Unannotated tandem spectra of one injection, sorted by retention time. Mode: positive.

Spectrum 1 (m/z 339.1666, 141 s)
MINOR [≤ 15 %] | 86.097, 95.060, 110.073, 115.087, 116.070, 120.081, 129.102, 130.055, 135.075, 136.078, 173.127, 175.118, 181.081, 197.127, 199.147, 207.115, 220.144, 231.097, 237.130, 299.094
INTERMEDIATE [15–50 %] | 134.072
DOMINANT [> 50 %] | 180.077

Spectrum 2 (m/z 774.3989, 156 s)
INTERMEDIATE [15–50 %] | 185.092, 213.123, 259.139, 274.141, 298.176, 370.171, 372.223, 382.207, 400.219, 453.211, 483.258, 489.230, 501.267, 585.308, 603.313
DOMINANT [> 50 %] | 173.092, 287.135, 471.220, 566.292, 584.303, 602.314, 774.404

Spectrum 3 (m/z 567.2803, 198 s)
MINOR [≤ 15 %] | 120.081, 129.103, 134.072, 135.056, 162.065, 206.130, 233.141, 234.125, 244.109, 247.157, 261.136, 294.165, 392.232, 393.233, 408.189, 420.227, 567.280
DOMINANT [> 50 %] | 293.162

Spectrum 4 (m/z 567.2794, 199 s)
MINOR [≤ 15 %] | 116.071, 120.081, 134.072, 136.076, 169.134, 195.112, 197.129, 206.130, 213.123, 215.139, 229.155, 233.142, 234.125, 356.220, 392.229, 405.246, 420.225, 567.280
INTERMEDIATE [15–50 %] | 187.109, 243.134, 294.164
DOMINANT [> 50 %] | 293.162

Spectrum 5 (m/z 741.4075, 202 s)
MINOR [≤ 15 %] | 217.136, 228.136, 337.227, 344.185, 365.222, 412.260, 466.306
INTERMEDIATE [15–50 %] | 230.116, 231.100, 271.179, 285.158, 327.206, 370.249, 399.247, 483.333, 484.296, 512.293, 512.331, 741.403
DOMINANT [> 50 %] | 299.174, 398.244, 511.328

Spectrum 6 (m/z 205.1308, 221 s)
MINOR [≤ 15 %] | 77.042, 79.057, 91.055, 98.097, 104.058, 106.074, 114.034, 115.052, 117.068, 119.052, 127.056, 128.049, 136.013, 145.085, 155.060, 156.070, 170.020, 188.035
INTERMEDIATE [15–50 %] | 103.054, 143.073
DOMINANT [> 50 %] | 105.070, 144.081

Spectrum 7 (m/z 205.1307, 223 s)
MINOR [≤ 15 %] | 79.055, 80.913, 86.097, 91.056, 93.072, 95.050, 103.055, 106.074, 107.066, 117.070, 120.082, 126.033, 132.079, 143.075, 144.053, 145.084, 146.061, 147.057, 155.059, 187.050
INTERMEDIATE [15–50 %] | 144.081
DOMINANT [> 50 %] | 105.070

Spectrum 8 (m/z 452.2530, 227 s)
MINOR [≤ 15 %] | 107.061, 135.057, 135.073, 136.078, 153.068, 162.068, 180.079, 220.147, 233.132, 248.161, 255.111, 258.124, 272.138, 294.166, 304.132, 375.183, 403.177, 452.253
INTERMEDIATE [15–50 %] | 247.157, 266.152
DOMINANT [> 50 %] | 134.072, 293.163

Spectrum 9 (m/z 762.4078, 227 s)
MINOR [≤ 15 %] | 120.083, 143.120, 171.115, 199.107, 218.125, 229.120, 255.114, 290.190, 314.136, 342.201
INTERMEDIATE [15–50 %] | 86.098, 183.149, 205.098, 213.088, 318.183, 319.185, 332.148, 433.211, 547.297, 762.408
DOMINANT [> 50 %] | 217.119, 546.293

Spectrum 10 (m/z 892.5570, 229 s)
MINOR [≤ 15 %] | 169.099, 183.150, 226.120, 270.146, 325.190, 343.245, 379.236, 383.230, 438.238, 438.269, 468.248, 511.334, 552.327, 567.317, 581.334
INTERMEDIATE [15–50 %] | 211.145, 342.242, 510.332, 551.324, 680.402, 779.471
DOMINANT [> 50 %] | 892.558

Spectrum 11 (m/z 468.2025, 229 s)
MINOR [≤ 15 %] | 95.025, 102.054, 102.091, 110.072, 120.082, 146.063, 149.075, 160.114, 169.135, 192.068, 224.042, 229.158, 259.068, 307.132, 340.135, 353.136, 452.187
INTERMEDIATE [15–50 %] | 174.057, 240.053, 326.145
DOMINANT [> 50 %] | 258.064, 325.143

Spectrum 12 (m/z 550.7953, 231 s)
MINOR [≤ 15 %] | 116.073, 133.061, 169.098, 197.129, 211.145, 231.117, 240.171, 263.140, 293.162, 338.220, 399.204
INTERMEDIATE [15–50 %] | 136.077, 155.083, 183.150, 213.089, 217.134, 235.145, 245.130, 252.135, 337.225, 365.219
DOMINANT [> 50 %] | 230.115

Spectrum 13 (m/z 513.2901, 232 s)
MINOR [≤ 15 %] | 86.098, 126.055, 167.118, 183.151, 211.144, 227.103, 233.167, 343.184, 358.214, 456.269
INTERMEDIATE [15–50 %] | 120.081, 155.082, 171.150, 195.114, 217.135, 268.166, 342.182, 399.261, 427.270, 455.266, 472.293
DOMINANT [> 50 %] | 245.116

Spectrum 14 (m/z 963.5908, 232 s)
MINOR [≤ 15 %] | 169.098, 183.151, 211.147, 282.182, 341.185, 343.244, 353.219, 379.237, 604.344, 623.363
INTERMEDIATE [15–50 %] | 252.135, 270.146, 438.236, 454.268, 511.333, 611.376, 622.358, 779.468, 780.473
DOMINANT [> 50 %] | 342.239, 510.330, 963.591

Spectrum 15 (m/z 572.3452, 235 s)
MINOR [≤ 15 %] | 98.061, 120.081, 201.124, 244.166, 272.124
INTERMEDIATE [15–50 %] | 169.134, 183.150, 184.076, 197.129, 217.133, 245.129, 264.144, 279.170, 328.165, 376.224, 474.279, 572.344
DOMINANT [> 50 %] | 187.108, 211.145, 229.155, 263.139, 473.276

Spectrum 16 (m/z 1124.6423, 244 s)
MINOR [≤ 15 %] | 199.147, 342.183, 344.183, 454.233, 455.268, 456.271, 472.242, 486.274, 555.333, 585.330, 653.404, 682.395, 783.470, 827.437, 928.507
INTERMEDIATE [15–50 %] | 583.328, 584.331, 781.465, 782.469
DOMINANT [> 50 %] | 926.504, 927.507, 1124.642

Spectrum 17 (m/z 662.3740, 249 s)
MINOR [≤ 15 %] | 101.072, 120.080, 136.077, 169.133, 185.128, 197.129, 199.109, 209.095, 213.124, 246.116, 263.138, 296.197, 342.181, 355.161, 455.265, 472.289, 497.317
INTERMEDIATE [15–50 %] | 298.177, 397.245, 496.313, 583.323
DOMINANT [> 50 %] | 245.113

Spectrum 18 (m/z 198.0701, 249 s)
MINOR [≤ 15 %] | 98.098, 114.043, 128.049, 130.066, 140.050, 141.056, 142.065, 155.070, 156.069, 164.084, 173.028, 179.058, 180.067, 183.085, 186.036, 187.039, 198.070
INTERMEDIATE [15–50 %] | 154.065, 169.074, 170.085
DOMINANT [> 50 %] | 181.077, 182.084

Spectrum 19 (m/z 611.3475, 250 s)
INTERMEDIATE [15–50 %] | 86.097, 116.068, 159.092, 169.133, 183.151, 185.165, 201.123, 211.146, 213.123, 215.141, 217.129, 229.155, 235.110, 296.197, 326.197, 342.183, 395.265, 455.266, 472.289
DOMINANT [> 50 %] | 120.081, 197.130, 245.115

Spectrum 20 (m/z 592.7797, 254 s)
MINOR [≤ 15 %] | 169.136, 175.116, 235.105, 380.215
INTERMEDIATE [15–50 %] | 110.070, 116.072, 120.081, 136.076, 159.095, 183.148, 187.108, 213.123, 229.155, 245.128, 253.155, 351.218, 352.218, 376.185, 377.187
DOMINANT [> 50 %] | 159.112, 252.149, 263.137

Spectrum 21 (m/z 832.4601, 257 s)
MINOR [≤ 15 %] | 328.120, 356.112, 359.226, 446.201, 473.249, 490.319
INTERMEDIATE [15–50 %] | 120.083, 358.218, 360.161, 441.206, 489.317, 560.282, 570.269, 589.277, 673.366, 702.367
DOMINANT [> 50 %] | 217.138, 245.133, 344.151, 588.277, 701.363, 832.460

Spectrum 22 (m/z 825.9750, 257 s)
INTERMEDIATE [15–50 %] | 120.082, 197.131, 199.111, 201.126, 227.107, 229.127, 247.134, 296.202, 331.167, 342.189, 345.188, 397.255, 430.232, 455.273, 583.335, 584.336, 626.362, 707.421, 726.432
DOMINANT [> 50 %] | 230.118, 344.188, 725.437

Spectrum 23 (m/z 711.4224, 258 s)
MINOR [≤ 15 %] | 120.083, 197.133, 247.134, 280.172, 296.203, 369.255, 382.184, 455.277, 472.300, 495.268, 497.326, 584.336
INTERMEDIATE [15–50 %] | 199.112, 229.123, 298.182, 342.188, 345.191, 397.253, 496.323, 583.337
DOMINANT [> 50 %] | 227.108, 344.189

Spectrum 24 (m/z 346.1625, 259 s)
MINOR [≤ 15 %] | 103.058, 170.087, 183.091, 198.107, 199.108, 208.095, 211.112, 214.079, 255.106, 256.109, 300.157, 301.160, 344.155
INTERMEDIATE [15–50 %] | 197.099, 209.099, 210.106
DOMINANT [> 50 %] | 182.088, 346.162

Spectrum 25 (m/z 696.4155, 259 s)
INTERMEDIATE [15–50 %] | 116.072, 120.084, 130.055, 130.071, 132.105, 136.077, 183.154, 203.143, 211.150, 213.130, 217.137, 229.125, 229.159, 245.130, 251.107, 253.085, 260.169, 382.184, 460.299, 503.312, 603.358
DOMINANT [> 50 %] | 129.105

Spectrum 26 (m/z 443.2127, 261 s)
MINOR [≤ 15 %] | 120.084, 158.060, 169.076, 182.086, 184.078, 185.075, 197.096, 198.105, 209.099, 210.104, 225.138, 229.159, 235.113, 242.150, 251.143, 284.141, 328.168
INTERMEDIATE [15–50 %] | 130.067, 301.157
DOMINANT [> 50 %] | 250.135, 300.152, 443.211

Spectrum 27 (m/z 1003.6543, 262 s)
INTERMEDIATE [15–50 %] | 173.091, 183.150, 199.145, 211.145, 311.215, 409.279, 421.281, 483.303, 521.352, 522.368, 523.366, 633.437, 692.434, 718.492, 719.482, 732.508, 832.571
DOMINANT [> 50 %] | 310.213, 482.298, 520.346, 831.568, 1003.651

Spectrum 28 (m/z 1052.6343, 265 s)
INTERMEDIATE [15–50 %] | 228.134, 286.140, 327.200, 332.196, 399.223, 495.332, 496.271, 523.252, 523.323, 583.331, 596.348, 692.360, 709.381, 823.470, 827.442, 922.540
DOMINANT [> 50 %] | 311.169, 424.253, 654.419, 822.471, 921.538, 1052.633

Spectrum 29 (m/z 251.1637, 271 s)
MINOR [≤ 15 %] | 83.044, 86.098, 93.047, 107.056, 109.050, 111.042, 119.035, 121.043, 135.050, 146.040, 152.060, 153.060, 166.022, 167.025, 177.127, 183.049, 184.043, 194.050, 251.165
INTERMEDIATE [15–50 %] | 134.046, 165.022
DOMINANT [> 50 %] | 182.050

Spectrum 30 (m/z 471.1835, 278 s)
MINOR [≤ 15 %] | 199.181, 229.120, 282.106, 328.113, 356.110, 360.156
INTERMEDIATE [15–50 %] | 86.097, 120.081, 195.062, 196.062, 213.073, 217.133, 245.129, 292.107, 310.115, 344.145, 367.137, 385.147, 441.195
DOMINANT [> 50 %] | 281.098, 299.111, 471.183

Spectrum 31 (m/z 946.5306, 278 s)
MINOR [≤ 15 %] | 356.107, 360.154, 471.295, 560.271, 674.356, 703.350, 815.435
INTERMEDIATE [15–50 %] | 217.133, 245.129, 344.142, 441.193, 457.233, 473.237, 588.264, 589.271, 602.391, 673.356, 814.432, 946.534
DOMINANT [> 50 %] | 358.212, 701.350, 702.349

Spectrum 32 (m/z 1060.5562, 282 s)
MINOR [≤ 15 %] | 475.184, 588.264, 603.395
INTERMEDIATE [15–50 %] | 217.135, 229.120, 330.217, 358.211, 360.155, 459.171, 471.296, 473.241, 556.223, 586.326, 602.391, 704.296, 817.380, 929.461, 930.464, 1060.556
DOMINANT [> 50 %] | 245.129, 703.292, 816.376

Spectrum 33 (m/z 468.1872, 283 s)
INTERMEDIATE [15–50 %] | 95.011, 102.091, 116.069, 140.070, 152.101, 195.122, 199.085, 223.155, 229.072, 231.125, 234.197, 235.121, 257.068, 258.049, 267.078, 326.136, 338.112, 387.198
DOMINANT [> 50 %] | 212.124, 233.191, 325.128, 468.188

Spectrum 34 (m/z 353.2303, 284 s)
MINOR [≤ 15 %] | 82.075, 108.080, 130.087, 136.036, 136.122, 138.103, 163.938, 175.110, 209.084, 222.123, 225.129, 237.064, 240.060, 262.106, 283.094, 287.067, 308.132
INTERMEDIATE [15–50 %] | 105.068, 130.067, 223.132, 281.071
DOMINANT [> 50 %] | 353.229

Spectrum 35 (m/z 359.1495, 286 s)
MINOR [≤ 15 %] | 85.031, 92.059, 107.051, 111.043, 120.081, 140.148, 145.045, 148.073, 166.100, 194.098, 203.082, 206.071, 211.049, 212.055, 213.074, 215.059, 227.050, 229.060, 265.078, 295.186
INTERMEDIATE [15–50 %] | 105.034
DOMINANT [> 50 %] | 91.054

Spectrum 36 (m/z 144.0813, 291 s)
MINOR [≤ 15 %] | 52.061, 77.038, 86.018, 89.060, 99.978, 103.058, 118.069, 126.047, 128.056, 128.965, 129.062, 134.056, 141.056
INTERMEDIATE [15–50 %] | 89.041, 90.048, 91.055, 116.061, 117.059, 127.054, 142.065
DOMINANT [> 50 %] | 115.054, 144.078

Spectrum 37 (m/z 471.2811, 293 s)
MINOR [≤ 15 %] | 110.095, 126.091, 153.100, 155.117, 158.083, 167.117, 169.137, 195.113, 199.109, 213.127, 227.153, 228.156, 263.080, 309.089, 313.195, 327.210, 358.195
INTERMEDIATE [15–50 %] | 223.181, 270.189, 326.206
DOMINANT [> 50 %] | 269.186, 312.191

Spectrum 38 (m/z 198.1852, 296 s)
MINOR [≤ 15 %] | 95.091, 98.095, 105.072, 107.045, 107.089, 111.043, 114.093, 127.057, 127.084, 145.106, 146.063, 152.074, 154.007, 158.022, 180.105, 182.982, 192.034, 194.072
INTERMEDIATE [15–50 %] | 84.082, 91.053, 193.038
DOMINANT [> 50 %] | 198.185

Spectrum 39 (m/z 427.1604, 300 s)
MINOR [≤ 15 %] | 98.985, 121.086, 130.062, 166.060, 167.059, 167.117, 175.126, 195.055, 213.067, 245.023, 248.115, 256.074, 263.054, 278.129, 282.086, 306.123, 311.167, 324.134
INTERMEDIATE [15–50 %] | 133.064, 185.071, 267.131
DOMINANT [> 50 %] | 266.129

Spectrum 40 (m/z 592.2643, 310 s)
MINOR [≤ 15 %] | 84.082, 133.105, 167.083, 218.096, 249.093, 330.722
INTERMEDIATE [15–50 %] | 95.085, 149.135, 183.081, 209.091, 223.201, 229.045, 263.046, 280.135, 298.244, 309.013, 311.016, 383.099, 433.230, 477.161
DOMINANT [> 50 %] | 155.010, 297.241

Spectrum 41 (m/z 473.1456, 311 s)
MINOR [≤ 15 %] | 116.073, 167.060, 172.097, 181.024, 211.107, 225.141, 265.060, 277.048, 283.149, 290.051, 330.124, 331.127, 409.075, 409.259, 410.178, 410.358, 411.176, 418.087, 427.185, 457.182
DOMINANT [> 50 %] | 409.174, 473.145

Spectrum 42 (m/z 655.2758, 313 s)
MINOR [≤ 15 %] | 84.084, 118.072, 135.122, 177.093, 183.119, 201.091, 216.122, 236.054, 247.101, 318.135, 323.107, 329.127, 381.067, 435.824, 444.670, 513.201, 523.236, 592.293, 595.241, 596.260, 652.431
DOMINANT [> 50 %] | 655.276

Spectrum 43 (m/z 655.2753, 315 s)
MINOR [≤ 15 %] | 84.086, 116.071, 129.102, 132.078, 164.150, 195.026, 209.101, 213.125, 257.138, 282.034, 373.122, 398.227, 410.177, 419.143, 420.092, 426.219, 453.258, 555.685, 579.227, 596.269, 621.213
DOMINANT [> 50 %] | 655.276

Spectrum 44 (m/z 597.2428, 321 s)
MINOR [≤ 15 %] | 85.104, 98.111, 98.983, 111.079, 120.080, 130.064, 162.103, 173.019, 197.189, 211.037, 214.124, 215.200, 229.047, 230.116, 234.972, 247.054, 273.234, 291.005, 407.215
INTERMEDIATE [15–50 %] | 155.010, 272.231
DOMINANT [> 50 %] | 271.227

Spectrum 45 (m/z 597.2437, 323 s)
MINOR [≤ 15 %] | 82.950, 95.088, 98.983, 112.093, 120.077, 173.019, 181.959, 183.146, 211.036, 215.202, 229.048, 234.974, 247.059, 291.000, 292.059, 325.136, 387.133, 407.229, 459.082
INTERMEDIATE [15–50 %] | 155.011, 272.232
DOMINANT [> 50 %] | 271.227

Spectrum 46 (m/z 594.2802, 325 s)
MINOR [≤ 15 %] | 95.085, 97.100, 98.985, 111.117, 123.118, 125.131, 137.131, 156.015, 229.048, 234.978, 268.265, 271.226, 301.267, 309.015, 380.225, 422.266, 435.252, 436.251
INTERMEDIATE [15–50 %] | 300.260, 379.224
DOMINANT [> 50 %] | 155.011, 299.257

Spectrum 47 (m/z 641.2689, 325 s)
MINOR [≤ 15 %] | 195.062, 216.985, 281.100, 291.001, 299.109, 299.254, 309.014, 367.137, 453.171, 471.181
INTERMEDIATE [15–50 %] | 98.985, 173.019, 211.034, 229.046, 234.975, 247.060, 253.047, 316.256
DOMINANT [> 50 %] | 117.055, 155.010, 297.243, 315.251

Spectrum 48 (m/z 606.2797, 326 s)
MINOR [≤ 15 %] | 84.045, 93.069, 123.119, 142.027, 211.035, 211.141, 219.212, 220.213, 229.048, 238.220, 278.036, 280.267, 283.226, 297.242, 298.249, 391.223, 434.266, 447.248
INTERMEDIATE [15–50 %] | 237.221, 312.261
DOMINANT [> 50 %] | 155.010, 311.258

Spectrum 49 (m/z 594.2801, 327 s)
MINOR [≤ 15 %] | 95.085, 97.102, 98.984, 123.116, 125.130, 151.151, 156.014, 173.020, 225.226, 229.046, 234.978, 268.263, 271.230, 301.267, 309.013, 380.228, 436.253
INTERMEDIATE [15–50 %] | 300.262, 379.224, 435.251
DOMINANT [> 50 %] | 155.011, 299.258

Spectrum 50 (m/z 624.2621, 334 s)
MINOR [≤ 15 %] | 98.984, 173.021, 211.037, 229.047, 234.976, 247.058, 291.003, 299.246, 477.986, 540.005
INTERMEDIATE [15–50 %] | 155.010, 298.245, 622.029
DOMINANT [> 50 %] | 297.242

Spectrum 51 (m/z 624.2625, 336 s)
MINOR [≤ 15 %] | 98.984, 109.101, 121.101, 149.131, 173.022, 205.193, 211.037, 229.046, 234.978, 247.058, 291.001, 299.248, 309.016, 433.233, 477.989, 540.007, 558.016
INTERMEDIATE [15–50 %] | 155.010, 298.245
DOMINANT [> 50 %] | 297.242, 622.029

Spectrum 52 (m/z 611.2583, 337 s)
MINOR [≤ 15 %] | 98.984, 229.047, 229.216, 234.975, 247.060, 283.224, 287.247, 291.005, 421.232
INTERMEDIATE [15–50 %] | 155.011, 286.247
DOMINANT [> 50 %] | 285.242

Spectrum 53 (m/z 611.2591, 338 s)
MINOR [≤ 15 %] | 98.984, 173.020, 211.036, 229.047, 234.977, 247.057, 421.229
INTERMEDIATE [15–50 %] | 155.010, 286.245
DOMINANT [> 50 %] | 285.242

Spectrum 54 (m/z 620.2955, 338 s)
MINOR [≤ 15 %] | 98.985, 251.235, 266.130, 298.247, 326.279, 331.956, 351.956, 393.973, 405.239, 413.977, 415.977, 461.271, 475.996, 558.012, 617.178, 618.181
INTERMEDIATE [15–50 %] | 312.132, 477.987, 540.004
DOMINANT [> 50 %] | 155.011, 297.241, 325.273

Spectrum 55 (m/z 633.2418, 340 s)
MINOR [≤ 15 %] | 169.063, 198.977, 251.029, 274.967, 285.277, 337.106, 480.236, 615.222, 616.188
INTERMEDIATE [15–50 %] | 176.993, 195.004, 256.960, 269.040, 286.245, 330.995, 350.008, 387.190, 423.041, 479.234
DOMINANT [> 50 %] | 285.243, 349.007, 633.241

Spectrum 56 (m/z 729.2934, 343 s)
MINOR [≤ 15 %] | 129.104, 285.242, 313.318, 368.144, 386.147, 436.230, 437.189, 453.181, 462.047, 471.181, 472.175, 503.306, 537.118, 539.207, 540.204, 643.258, 643.980
INTERMEDIATE [15–50 %] | 195.063, 281.098, 367.134, 385.141
DOMINANT [> 50 %] | 729.289

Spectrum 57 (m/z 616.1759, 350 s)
MINOR [≤ 15 %] | 155.013, 164.093, 198.979, 215.085, 217.159, 233.162, 270.173, 290.105, 299.259, 313.127, 313.322, 414.253, 471.205, 498.149, 555.163, 555.263, 558.164, 559.165, 571.181, 614.178
INTERMEDIATE [15–50 %] | 557.162
DOMINANT [> 50 %] | 616.176

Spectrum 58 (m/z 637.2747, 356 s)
MINOR [≤ 15 %] | 98.984, 135.117, 137.131, 139.109, 149.132, 163.147, 173.023, 211.035, 229.047, 234.975, 237.220, 247.059, 291.002, 309.013, 313.265, 339.292, 383.048, 447.250, 459.321
INTERMEDIATE [15–50 %] | 155.010, 312.262
DOMINANT [> 50 %] | 311.258

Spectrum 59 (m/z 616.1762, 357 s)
MINOR [≤ 15 %] | 282.144, 303.207, 311.256, 313.321, 319.185, 353.268, 364.235, 365.142, 372.222, 498.147, 499.152, 541.162, 543.147, 555.169, 556.175, 558.167, 559.166, 571.167, 613.334, 614.179
INTERMEDIATE [15–50 %] | 557.163
DOMINANT [> 50 %] | 616.176

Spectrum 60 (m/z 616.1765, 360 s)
MINOR [≤ 15 %] | 311.253, 327.338, 352.159, 433.362, 471.063, 498.151, 499.146, 512.274, 544.144, 555.169, 555.250, 556.182, 559.165, 560.168, 601.163, 602.155, 612.091, 614.180, 614.289
INTERMEDIATE [15–50 %] | 557.164, 558.165
DOMINANT [> 50 %] | 616.177

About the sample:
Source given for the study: environmental samples
Acquired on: maXis
Preparation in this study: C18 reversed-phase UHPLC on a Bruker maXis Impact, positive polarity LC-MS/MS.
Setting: cave
Material: bacterial isolate
Title: Cave Bacteria Metabolic Profiling
Repository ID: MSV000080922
